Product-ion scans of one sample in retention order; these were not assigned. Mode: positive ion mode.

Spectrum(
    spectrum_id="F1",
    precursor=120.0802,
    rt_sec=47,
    masses=np.array([103.051, 120.079]),
    heights=np.array([44, 100])
)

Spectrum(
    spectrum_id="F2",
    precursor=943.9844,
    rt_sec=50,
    masses=np.array([158.100, 190.038, 235.054, 284.874, 308.740, 311.109, 336.262, 393.412, 450.079, 464.022, 567.739, 645.083, 690.093, 740.916, 763.981, 776.825, 781.892, 786.964, 813.231, 902.853]),
    heights=np.array([100, 67, 67, 90, 67, 41, 10, 96, 63, 67, 61, 37, 43, 73, 78, 76, 96, 53, 61, 41])
)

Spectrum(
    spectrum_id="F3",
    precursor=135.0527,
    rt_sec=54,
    masses=np.array([110.035, 113.062, 113.965, 116.033, 133.055, 135.051]),
    heights=np.array([11, 33, 22, 8, 28, 100])
)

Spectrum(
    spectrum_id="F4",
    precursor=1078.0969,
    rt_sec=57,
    masses=np.array([130.958, 157.083, 158.087, 159.085, 328.746, 332.027, 334.196, 400.994, 689.073, 704.957, 764.822, 810.769, 849.873, 922.012, 943.988, 1016.622]),
    heights=np.array([36, 100, 31, 26, 26, 40, 10, 4, 27, 24, 37, 22, 29, 17, 31, 22])
)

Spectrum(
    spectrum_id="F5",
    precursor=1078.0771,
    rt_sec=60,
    masses=np.array([157.079, 177.060, 469.068, 497.567, 512.934, 608.370, 745.646, 825.725, 880.814, 882.812, 943.976, 964.047, 1041.734]),
    heights=np.array([100, 35, 16, 13, 26, 22, 24, 11, 9, 14, 26, 16, 36])
)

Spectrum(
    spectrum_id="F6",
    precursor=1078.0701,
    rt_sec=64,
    masses=np.array([99.920, 154.091, 157.084, 159.065, 159.090, 233.090, 400.924, 513.439, 531.155, 644.825, 798.035, 819.230, 867.170, 867.961, 869.087, 899.806, 903.391, 925.987, 943.979, 944.017, 945.010, 948.262, 1041.708, 1045.135, 1056.923]),
    heights=np.array([14, 14, 100, 11, 7, 9, 13, 15, 12, 9, 10, 6, 8, 7, 9, 10, 12, 6, 8, 7, 6, 7, 13, 10, 10])
)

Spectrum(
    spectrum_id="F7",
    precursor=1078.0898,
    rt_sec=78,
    masses=np.array([154.044, 157.085, 158.082, 160.065, 197.080, 353.264, 390.316, 436.478, 455.351, 588.637, 622.804, 640.919, 729.201, 735.481, 804.921, 825.812, 831.805, 856.944, 861.886, 878.012, 889.929, 892.091, 921.977, 922.019, 942.339, 944.001, 1021.935, 1055.831]),
    heights=np.array([46, 100, 38, 54, 32, 30, 33, 33, 38, 33, 47, 60, 49, 40, 29, 30, 26, 47, 28, 33, 42, 26, 32, 28, 37, 38, 28, 28])
)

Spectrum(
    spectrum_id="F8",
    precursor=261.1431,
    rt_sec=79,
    masses=np.array([109.025, 112.076, 132.102, 134.106, 141.032, 143.997, 152.074, 162.004, 162.134, 164.969, 184.142, 188.065, 189.120, 208.052, 236.940, 237.946, 240.915, 242.028, 243.135, 244.064, 244.107, 245.119, 253.766, 258.243, 259.034, 259.127]),
    heights=np.array([29, 30, 100, 38, 43, 31, 40, 41, 17, 40, 27, 36, 41, 38, 28, 29, 37, 46, 48, 32, 27, 24, 10, 12, 44, 43])
)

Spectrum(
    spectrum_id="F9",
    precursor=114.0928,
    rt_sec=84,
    masses=np.array([82.108, 86.894, 112.078, 114.089]),
    heights=np.array([5, 39, 35, 100])
)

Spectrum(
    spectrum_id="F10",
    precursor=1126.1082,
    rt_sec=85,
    masses=np.array([159.095, 188.070, 205.095, 206.099, 211.228, 252.942, 322.333, 508.064, 516.691, 666.092, 676.990, 745.266, 787.349, 858.494, 921.995, 922.369, 922.986, 923.058, 924.601, 927.945, 930.134, 943.995, 944.992, 999.964, 1000.568, 1047.910, 1066.534, 1101.248]),
    heights=np.array([24, 100, 40, 16, 11, 24, 20, 19, 16, 34, 13, 16, 16, 22, 17, 13, 14, 16, 30, 24, 17, 16, 18, 21, 17, 13, 18, 16])
)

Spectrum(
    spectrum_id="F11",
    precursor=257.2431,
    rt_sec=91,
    masses=np.array([97.103, 153.127, 158.122, 160.854, 163.157, 177.951, 179.182, 187.926, 193.195, 209.104, 213.929, 215.200, 219.216, 223.120, 233.205, 237.222, 241.747, 255.233, 257.246]),
    heights=np.array([39, 47, 44, 27, 44, 61, 39, 45, 44, 36, 51, 41, 38, 41, 55, 55, 21, 35, 100])
)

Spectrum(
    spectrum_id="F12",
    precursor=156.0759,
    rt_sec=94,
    masses=np.array([110.068, 123.024, 135.947, 154.049, 156.077]),
    heights=np.array([100, 35, 48, 41, 36])
)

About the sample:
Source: Homo sapiens
Acquired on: maXis
Preparation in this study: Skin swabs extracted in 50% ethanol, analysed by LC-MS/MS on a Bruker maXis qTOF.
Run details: time: day 1; material: facial skin swab
Dataset: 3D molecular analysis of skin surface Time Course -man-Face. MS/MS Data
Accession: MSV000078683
